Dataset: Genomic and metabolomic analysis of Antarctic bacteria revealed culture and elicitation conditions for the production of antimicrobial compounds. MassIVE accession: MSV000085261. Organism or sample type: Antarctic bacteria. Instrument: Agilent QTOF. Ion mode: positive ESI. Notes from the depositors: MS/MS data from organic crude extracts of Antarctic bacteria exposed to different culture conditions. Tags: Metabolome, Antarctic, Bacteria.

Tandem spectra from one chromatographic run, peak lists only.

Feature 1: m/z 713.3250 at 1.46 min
**LOW (≤ 10 %)** 174.0929 / 273.1529 / 421.9301 / 422.2055 / 535.1380 / 564.9879 / 605.2833 / 646.8279 / 649.3226 / 650.3264 / 651.3270 / 692.9557 / 709.8050
**TOP (> 70 %)** 713.3292

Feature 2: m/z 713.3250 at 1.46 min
**LOW (≤ 10 %)** 310.0500 / 340.1337 / 392.3047 / 435.1924 / 463.2358 / 532.2543 / 577.2870 / 578.2644 / 649.5612 / 650.3400 / 651.3300 / 670.3185
**MID (10–30 %)** 649.3281
**TOP (> 70 %)** 713.3282

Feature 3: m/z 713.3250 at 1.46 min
**LOW (≤ 10 %)** 309.1285 / 352.1693 / 422.2001 / 548.2789 / 549.2928 / 606.3067 / 713.3192
**MID (10–30 %)** 463.2333 / 465.2404 / 532.2636 / 605.2974 / 651.3303
**HIGH (30–70 %)** 650.3317
**TOP (> 70 %)** 649.3279

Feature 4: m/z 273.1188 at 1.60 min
**MID (10–30 %)** 162.0892 / 167.0700 / 257.1921
**HIGH (30–70 %)** 154.1211 / 229.1225
**TOP (> 70 %)** 273.1197

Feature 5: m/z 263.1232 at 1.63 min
**LOW (≤ 10 %)** 119.0759 / 205.1201 / 219.1140
**TOP (> 70 %)** 263.1193

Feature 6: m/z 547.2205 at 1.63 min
**MID (10–30 %)** 334.1916 / 388.2097 / 430.3313 / 456.1400
**HIGH (30–70 %)** 118.0669 / 118.0843 / 196.1257 / 254.1398 / 285.1027 / 325.0950 / 547.2169
**TOP (> 70 %)** 140.0605 / 262.1212 / 307.0926

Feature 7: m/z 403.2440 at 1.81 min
**LOW (≤ 10 %)** 162.1356 / 213.1647 / 259.0768 / 266.1819 / 273.1829 / 359.1766 / 368.2421 / 388.1666
**MID (10–30 %)** 91.0537 / 118.0716 / 215.1817 / 349.2250 / 367.2264
**TOP (> 70 %)** 403.2472

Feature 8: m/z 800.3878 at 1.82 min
**LOW (≤ 10 %)** 141.1114 / 411.2116 / 541.2702 / 651.2927 / 766.9812
**TOP (> 70 %)** 800.3895

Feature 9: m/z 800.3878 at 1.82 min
**LOW (≤ 10 %)** 507.8993 / 759.0462
**MID (10–30 %)** 567.2773 / 767.1625
**TOP (> 70 %)** 800.3962

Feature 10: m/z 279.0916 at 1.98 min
**LOW (≤ 10 %)** 69.0289 / 71.0454 / 85.0245 / 93.0624 / 154.8273 / 165.0811 / 173.0493 / 191.1747 / 202.0532 / 207.1026
**HIGH (30–70 %)** 201.0425
**TOP (> 70 %)** 279.0882

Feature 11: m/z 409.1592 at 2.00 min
**LOW (≤ 10 %)** 201.0699
**TOP (> 70 %)** 409.1534

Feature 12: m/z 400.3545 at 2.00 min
**HIGH (30–70 %)** 219.0884 / 239.0923 / 269.0681 / 269.1766 / 296.1908
**TOP (> 70 %)** 60.0372 / 62.9767 / 91.0480 / 166.0885 / 185.1218 / 217.1123 / 248.0823 / 365.1949 / 383.2050

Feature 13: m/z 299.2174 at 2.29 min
**LOW (≤ 10 %)** 106.0608 / 141.0559 / 152.0815 / 185.1351 / 219.1285 / 233.1405 / 245.1160
**HIGH (30–70 %)** 91.0538
**TOP (> 70 %)** 299.2191

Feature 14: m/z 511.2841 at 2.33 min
**LOW (≤ 10 %)** 59.0599 / 117.0883 / 133.0855 / 371.1492 / 380.3000 / 382.1544 / 417.0962 / 457.3854 / 467.1032 / 479.3502 / 493.2508
**MID (10–30 %)** 273.2378 / 300.1960
**TOP (> 70 %)** 511.2851

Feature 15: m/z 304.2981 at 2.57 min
**LOW (≤ 10 %)** 63.0126 / 70.0582 / 71.0753 / 99.1124 / 214.2372
**MID (10–30 %)** 65.0319 / 213.2278 / 261.1645
**HIGH (30–70 %)** 92.0497
**TOP (> 70 %)** 58.0584 / 91.0457 / 212.2278

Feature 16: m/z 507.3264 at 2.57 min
**LOW (≤ 10 %)** 111.0273 / 112.0388 / 155.0572 / 171.0588 / 199.0849 / 241.1882 / 243.1034 / 287.1324 / 382.1991 / 436.2195
**MID (10–30 %)** 83.0002 / 381.1915 / 421.2109
**TOP (> 70 %)** 507.3210

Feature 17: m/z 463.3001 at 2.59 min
**LOW (≤ 10 %)** 213.0713 / 215.1055 / 221.0851 / 283.1635 / 315.2711 / 460.9233
**TOP (> 70 %)** 463.2951

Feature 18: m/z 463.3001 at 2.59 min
**MID (10–30 %)** 98.0168 / 156.0675
**HIGH (30–70 %)** 127.0193 / 137.0835 / 227.0844 / 273.1338 / 377.1899 / 379.1874
**TOP (> 70 %)** 68.0112 / 69.0562 / 111.0269 / 133.0897 / 199.0901 / 215.0681

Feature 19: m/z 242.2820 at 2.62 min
**LOW (≤ 10 %)** 72.0835
**MID (10–30 %)** 86.0956 / 169.1779
**HIGH (30–70 %)** 57.0624 / 85.0937
**TOP (> 70 %)** 71.0768

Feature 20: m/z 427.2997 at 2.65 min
**LOW (≤ 10 %)** 121.0655 / 134.0842 / 145.1085 / 177.1090 / 207.0779 / 271.1491 / 272.1547 / 272.1822 / 309.2346 / 409.3061 / 411.3121 / 412.3058 / 412.3293
**TOP (> 70 %)** 427.3026

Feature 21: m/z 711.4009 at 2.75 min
**LOW (≤ 10 %)** 177.1189 / 291.2051 / 311.1379 / 330.9971 / 447.2813 / 532.6634 / 586.7506 / 594.2200 / 629.3358 / 630.9156 / 638.3679 / 700.9896
**MID (10–30 %)** 511.3300
**TOP (> 70 %)** 711.4044

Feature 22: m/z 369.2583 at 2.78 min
**LOW (≤ 10 %)** 326.2957 / 352.0240 / 355.0732
**MID (10–30 %)** 134.0847 / 198.9765 / 209.1010 / 267.0070 / 325.2431
**HIGH (30–70 %)** 69.0697
**TOP (> 70 %)** 369.2614

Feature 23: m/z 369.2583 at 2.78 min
**LOW (≤ 10 %)** 367.3752
**MID (10–30 %)** 57.0676 / 123.1226 / 128.1058 / 224.0588 / 324.3188
**HIGH (30–70 %)** 89.0598 / 227.1248 / 283.2638 / 324.3428
**TOP (> 70 %)** 369.2568

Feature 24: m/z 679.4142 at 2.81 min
**LOW (≤ 10 %)** 305.1700
**TOP (> 70 %)** 679.4184

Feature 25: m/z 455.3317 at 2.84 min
**LOW (≤ 10 %)** 177.1607
**TOP (> 70 %)** 455.3343

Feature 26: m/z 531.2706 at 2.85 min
**MID (10–30 %)** 134.0810 / 263.1215 / 343.2415 / 408.9428
**HIGH (30–70 %)** 119.0871 / 134.0659 / 398.1989 / 411.1859
**TOP (> 70 %)** 531.2658

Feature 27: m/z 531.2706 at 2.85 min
**LOW (≤ 10 %)** 133.0620 / 325.2284 / 339.9149 / 421.2695 / 485.2791
**MID (10–30 %)** 87.0427 / 123.1160 / 143.0674 / 177.0923 / 293.1725 / 375.1865 / 515.2552
**HIGH (30–70 %)** 180.9912
**TOP (> 70 %)** 119.0843

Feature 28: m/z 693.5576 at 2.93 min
**LOW (≤ 10 %)** 159.1319 / 433.2709 / 454.4140
**TOP (> 70 %)** 693.5633

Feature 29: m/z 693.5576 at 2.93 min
**LOW (≤ 10 %)** 57.0689 / 59.0480 / 103.0697 / 118.0997 / 119.0900 / 134.0851 / 243.2301 / 243.2885 / 391.2659 / 400.2094 / 505.3387 / 576.3279 / 593.3858
**TOP (> 70 %)** 693.5630

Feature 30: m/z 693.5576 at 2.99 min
**LOW (≤ 10 %)** 354.3356 / 461.3207 / 571.3344 / 581.3169 / 595.3870 / 638.3095 / 678.6139 / 689.0103 / 691.0285
**TOP (> 70 %)** 693.5623

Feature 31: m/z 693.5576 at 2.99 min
**LOW (≤ 10 %)** 113.0593 / 149.0434 / 173.1140 / 179.1434 / 252.1872 / 286.8138 / 449.1474 / 546.3997 / 548.1420 / 625.3852 / 641.3557 / 675.5438 / 678.6102
**TOP (> 70 %)** 693.5598

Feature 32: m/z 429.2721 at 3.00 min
**MID (10–30 %)** 149.1311 / 165.1638 / 219.1752 / 235.1665 / 335.7448 / 341.0149 / 342.0287 / 374.3600 / 411.3257 / 417.0263
**HIGH (30–70 %)** 294.9369 / 413.3237 / 415.3101
**TOP (> 70 %)** 158.9610

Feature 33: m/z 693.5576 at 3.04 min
**LOW (≤ 10 %)** 59.0498 / 117.0971 / 133.0661 / 273.1849 / 276.1353 / 302.1963 / 408.3005 / 594.4167 / 625.7644 / 626.2759 / 637.3374 / 687.0092 / 688.5591
**TOP (> 70 %)** 693.5611

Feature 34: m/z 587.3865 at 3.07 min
**LOW (≤ 10 %)** 223.1239 / 290.1452 / 373.0166 / 453.3058 / 545.9166
**TOP (> 70 %)** 587.3917

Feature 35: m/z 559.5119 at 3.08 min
**LOW (≤ 10 %)** 111.1220 / 177.1723 / 223.0561 / 297.0989 / 298.2145 / 341.2093 / 457.3344 / 471.3735 / 495.8366 / 501.4554 / 516.3339 / 551.2814 / 556.4407
**TOP (> 70 %)** 559.5173

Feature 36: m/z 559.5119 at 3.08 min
**LOW (≤ 10 %)** 95.0943 / 98.0730 / 103.0749 / 123.1165 / 140.1157 / 142.9380 / 221.1202 / 223.0566 / 295.1831 / 358.2012 / 423.3322 / 478.1832 / 507.4040
**TOP (> 70 %)** 559.5151

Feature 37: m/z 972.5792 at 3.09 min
**LOW (≤ 10 %)** 59.0466 / 313.2650 / 424.0721 / 686.0038 / 691.4672 / 702.8779 / 785.6157 / 839.6103 / 913.1151
**TOP (> 70 %)** 972.5895

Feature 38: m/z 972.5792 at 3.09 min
**LOW (≤ 10 %)** 88.0440 / 430.9088 / 496.2856 / 597.2203 / 618.1511 / 693.4005 / 695.4158 / 712.1768 / 796.3776 / 801.4597 / 916.5194 / 954.8168 / 963.7312
**TOP (> 70 %)** 972.5869

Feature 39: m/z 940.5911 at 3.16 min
**LOW (≤ 10 %)** 59.0491 / 101.0996 / 387.2954 / 461.3281 / 614.3409 / 655.4767 / 729.2098 / 766.2009 / 767.3726 / 853.7025 / 935.7545
**MID (10–30 %)** 87.0411 / 130.0841
**TOP (> 70 %)** 940.5984

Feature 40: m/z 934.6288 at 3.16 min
**LOW (≤ 10 %)** 261.1677 / 415.1727 / 471.2210 / 527.2899 / 636.4890 / 772.7848 / 804.5066 / 860.5386 / 919.7042 / 931.7608
**MID (10–30 %)** 581.2213 / 638.3192 / 879.5411
**TOP (> 70 %)** 934.6318

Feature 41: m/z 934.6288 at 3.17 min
**HIGH (30–70 %)** 87.0433 / 635.4934 / 686.6160 / 693.3602 / 694.3692 / 766.4028 / 845.4716 / 847.5407
**TOP (> 70 %)** 75.0434 / 175.1309 / 197.1035 / 273.1029 / 341.3170 / 934.6241

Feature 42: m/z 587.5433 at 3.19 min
**LOW (≤ 10 %)** 150.9814
**TOP (> 70 %)** 587.5472

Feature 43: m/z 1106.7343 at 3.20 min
**LOW (≤ 10 %)** 154.0814 / 156.1029 / 280.1765 / 694.2318 / 844.4857 / 959.6953 / 973.1297 / 1062.7554 / 1099.9584 / 1100.3368 / 1102.6858 / 1103.6196 / 1103.9183
**TOP (> 70 %)** 1106.7434

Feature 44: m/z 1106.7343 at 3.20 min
**LOW (≤ 10 %)** 117.0912 / 129.0991 / 283.0949 / 430.9282 / 433.2752 / 475.2810 / 566.8964 / 588.5294 / 600.4680 / 806.5421 / 977.9778 / 1040.9456 / 1103.4070
**TOP (> 70 %)** 1106.7391

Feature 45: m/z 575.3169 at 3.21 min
**LOW (≤ 10 %)** 137.1310 / 207.1602 / 219.9376 / 472.3531 / 540.3349
**MID (10–30 %)** 107.9634 / 109.1014 / 287.1900 / 557.4353 / 558.4814 / 559.3066 / 559.3766
**TOP (> 70 %)** 575.3195

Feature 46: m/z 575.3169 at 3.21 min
**LOW (≤ 10 %)** 356.0830
**MID (10–30 %)** 57.0363 / 121.0493 / 151.0725 / 159.0049 / 193.1222 / 265.1748 / 315.1936 / 439.3113 / 462.4359 / 515.4059 / 558.4241 / 560.4433
**TOP (> 70 %)** 575.3173

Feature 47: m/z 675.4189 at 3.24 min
**LOW (≤ 10 %)** 514.6195
**TOP (> 70 %)** 675.4233

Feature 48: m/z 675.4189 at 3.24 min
**LOW (≤ 10 %)** 675.5705 / 675.7906 / 675.8975
**MID (10–30 %)** 675.5069
**TOP (> 70 %)** 675.4239

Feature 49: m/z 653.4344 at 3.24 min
**MID (10–30 %)** 105.0684 / 154.0789 / 519.3707 / 534.3405 / 635.4935
**TOP (> 70 %)** 119.0886 / 653.4314

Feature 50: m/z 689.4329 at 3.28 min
**LOW (≤ 10 %)** 60.0524 / 87.0456 / 97.0975 / 161.1007 / 258.2466 / 272.2017 / 279.7023 / 309.2253 / 323.2235 / 436.2300 / 478.2650 / 587.4218 / 678.4435
**TOP (> 70 %)** 689.4369

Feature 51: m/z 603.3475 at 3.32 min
**LOW (≤ 10 %)** 59.0495 / 117.0895 / 180.1220 / 186.0478 / 189.0345 / 205.1615 / 226.9577 / 247.2364 / 400.3313 / 497.3879 / 537.3978 / 550.4454 / 587.4238
**TOP (> 70 %)** 603.3526

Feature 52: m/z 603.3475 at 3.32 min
**LOW (≤ 10 %)** 228.0836
**MID (10–30 %)** 71.0900 / 147.1118 / 208.0974 / 209.1462 / 266.0463 / 395.3459 / 396.3297 / 455.4099 / 463.2679 / 473.3471 / 585.4138
**HIGH (30–70 %)** 91.0537
**TOP (> 70 %)** 603.3503

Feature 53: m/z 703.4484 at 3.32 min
**TOP (> 70 %)** 703.4559

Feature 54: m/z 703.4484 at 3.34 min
**LOW (≤ 10 %)** 137.9113
**TOP (> 70 %)** 703.4569

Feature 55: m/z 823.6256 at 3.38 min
**LOW (≤ 10 %)** 325.1899 / 505.3831 / 549.3578
**TOP (> 70 %)** 823.6326

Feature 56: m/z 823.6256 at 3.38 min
**LOW (≤ 10 %)** 132.0987 / 261.1689 / 329.1690 / 511.4162 / 511.4432 / 524.4678 / 549.3674 / 550.4858 / 552.9549 / 621.3329
**TOP (> 70 %)** 823.6331

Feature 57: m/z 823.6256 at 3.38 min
**LOW (≤ 10 %)** 133.0895 / 233.1684 / 236.1222 / 281.1537 / 350.0159 / 383.2538 / 433.2283 / 458.2584 / 505.3701 / 511.4287 / 549.3607 / 555.3978 / 694.4511
**TOP (> 70 %)** 823.6329

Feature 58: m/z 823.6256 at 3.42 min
**LOW (≤ 10 %)** 164.0808 / 295.1239 / 641.5899 / 821.4826
**TOP (> 70 %)** 823.6337

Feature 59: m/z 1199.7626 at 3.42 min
**LOW (≤ 10 %)** 147.0669 / 219.1788 / 221.0794 / 261.1786 / 429.0782 / 489.0404 / 899.5773 / 921.5804 / 930.8632 / 943.5734 / 1192.9780 / 1195.0244 / 1196.4003
**TOP (> 70 %)** 1199.7743

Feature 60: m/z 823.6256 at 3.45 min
**LOW (≤ 10 %)** 85.0983 / 169.1919 / 231.1643 / 257.1956 / 319.2713 / 375.2986 / 397.2522 / 491.3456 / 506.9485 / 521.0367 / 549.3589 / 682.5936 / 792.0742
**TOP (> 70 %)** 823.6305
